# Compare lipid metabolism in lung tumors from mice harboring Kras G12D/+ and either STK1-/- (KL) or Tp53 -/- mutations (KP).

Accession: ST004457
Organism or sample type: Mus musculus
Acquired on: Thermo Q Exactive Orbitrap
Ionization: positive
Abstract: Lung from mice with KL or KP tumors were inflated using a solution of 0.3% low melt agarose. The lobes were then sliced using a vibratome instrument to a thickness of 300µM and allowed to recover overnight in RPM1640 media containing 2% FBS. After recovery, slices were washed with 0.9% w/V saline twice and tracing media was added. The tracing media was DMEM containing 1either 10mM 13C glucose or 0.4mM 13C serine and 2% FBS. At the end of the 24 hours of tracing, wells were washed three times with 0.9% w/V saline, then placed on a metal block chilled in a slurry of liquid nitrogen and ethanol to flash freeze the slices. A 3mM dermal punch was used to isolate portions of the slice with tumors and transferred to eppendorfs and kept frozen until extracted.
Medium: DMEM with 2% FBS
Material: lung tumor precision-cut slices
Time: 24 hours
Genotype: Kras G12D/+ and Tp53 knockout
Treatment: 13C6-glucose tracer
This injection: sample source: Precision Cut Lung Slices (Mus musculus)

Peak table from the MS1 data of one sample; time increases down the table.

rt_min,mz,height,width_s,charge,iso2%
12.02,1484.147,8.2e5,8,1,-
12.02,735.468,8.0e5,4,-,-
12.02,1538.186,8.0e5,5,-,-
12.02,606.554,7.2e5,9,-,-
12.02,894.754,6.1e5,9,-,-
12.02,1487.168,6.1e5,3,-,-
12.03,790.604,5.9e6,7,-,-
12.03,827.780,3.8e6,7,1,23
12.03,719.605,2.5e6,5,1,-
12.03,704.523,2.3e6,5,1,-
12.03,922.777,2.1e6,8,-,-
12.03,657.235,1.9e6,4,1,-
12.03,1474.123,1.9e6,7,1,79
12.03,829.000,1.7e6,3,2,-
12.03,862.785,1.7e6,6,1,-
12.03,736.528,1.4e6,4,-,-
12.03,897.773,1.4e6,7,-,-
12.03,974.751,1.3e6,5,-,-
12.03,1498.121,1.2e6,3,1,-
12.03,974.816,1.1e6,10,1,-
12.03,1462.120,1.1e6,3,1,-
12.03,755.599,9.6e5,7,-,-
12.03,791.685,8.7e5,4,-,-
12.03,911.825,8.1e5,7,-,-
12.03,798.591,7.4e5,5,-,-
12.03,861.809,7.3e5,7,-,-
12.03,1457.078,6.9e5,3,-,-
12.03,544.457,6.7e5,3,-,-
12.03,808.775,6.5e5,8,-,-
12.04,738.541,2.7e6,3,1,-
12.04,858.601,2.1e6,7,1,-
12.04,848.761,1.5e6,7,-,-
12.04,865.795,1.2e6,7,1,-
12.04,755.540,9.9e5,7,-,-
12.04,696.494,6.4e5,3,-,-
12.04,1432.112,2.2e6,3,1,78
12.04,1194.818,1.5e6,4,1,-
12.04,1506.123,1.3e6,3,-,-
12.04,601.519,1.2e6,5,-,-
12.04,753.588,1.1e6,3,-,-
12.04,804.574,1.0e6,9,-,-
12.04,893.832,9.7e5,6,-,-
12.04,632.509,9.5e5,5,-,-
12.04,805.577,8.7e5,8,-,-
12.04,780.589,8.4e5,4,-,-
12.04,906.820,7.9e5,6,-,-
12.05,797.629,2.2e6,6,1,99
12.05,1480.130,1.8e6,5,-,-
12.05,823.594,1.4e6,5,-,-
12.05,728.604,1.1e6,3,-,-
12.05,1335.851,1.0e6,5,-,-
12.05,801.642,9.7e5,4,-,-
12.05,954.830,7.0e5,8,-,-
12.06,721.584,6.2e6,5,1,14
12.06,837.609,5.2e6,6,1,29
12.06,820.584,3.7e6,5,1,-
12.06,835.603,2.7e6,6,-,-
12.06,792.611,1.8e6,2,-,-
12.06,1411.086,8.1e5,6,-,-
12.06,560.501,7.7e5,3,-,-
12.07,752.558,1.1e6,4,-,-
12.07,677.532,7.0e5,2,-,-
12.07,730.614,6.5e5,7,-,-
12.07,1427.119,6.1e5,6,-,-
12.08,1476.097,1.7e6,4,1,-
12.08,1408.075,1.7e6,7,1,-
12.08,778.536,1.7e6,7,-,-
12.08,502.498,8.8e5,3,-,-
12.09,1466.117,5.1e6,3,1,-
12.09,1465.171,3.0e6,4,1,47
12.11,1457.153,1.1e6,5,-,-
12.11,610.184,1.4e6,6,-,-
12.12,757.554,5.9e6,7,-,-
12.12,1496.047,2.0e6,5,1,-
12.12,770.510,1.8e6,7,-,-
12.12,676.528,1.6e6,9,-,-
12.12,1549.176,9.9e5,4,-,-
12.13,796.584,5.3e6,12,1,-
12.13,799.594,4.4e6,8,1,-
12.13,1514.095,1.8e6,4,1,-
12.13,1504.252,1.2e6,5,1,-
12.13,1427.091,7.7e5,2,-,-
12.14,769.582,4.8e6,4,-,-
12.14,777.600,9.7e5,6,-,-
12.14,1429.094,9.2e5,5,-,-
12.15,695.531,3.2e6,5,1,-
12.15,1438.116,1.9e6,7,1,-
12.15,1512.174,1.6e6,10,1,91
12.15,1532.143,1.5e6,6,1,106
12.15,788.557,1.1e6,6,-,-
12.16,1509.156,2.0e6,5,-,-
12.17,775.595,6.4e6,7,1,-
12.17,795.600,6.1e6,5,1,-
12.17,1490.094,4.0e6,3,1,-
12.17,584.512,2.2e6,5,-,-
12.17,1507.160,1.9e6,4,-,-
12.17,1480.073,1.4e6,4,1,-
12.17,1536.170,1.0e6,8,-,-
12.18,754.538,3.2e6,7,1,-
12.18,747.512,2.7e6,6,-,-
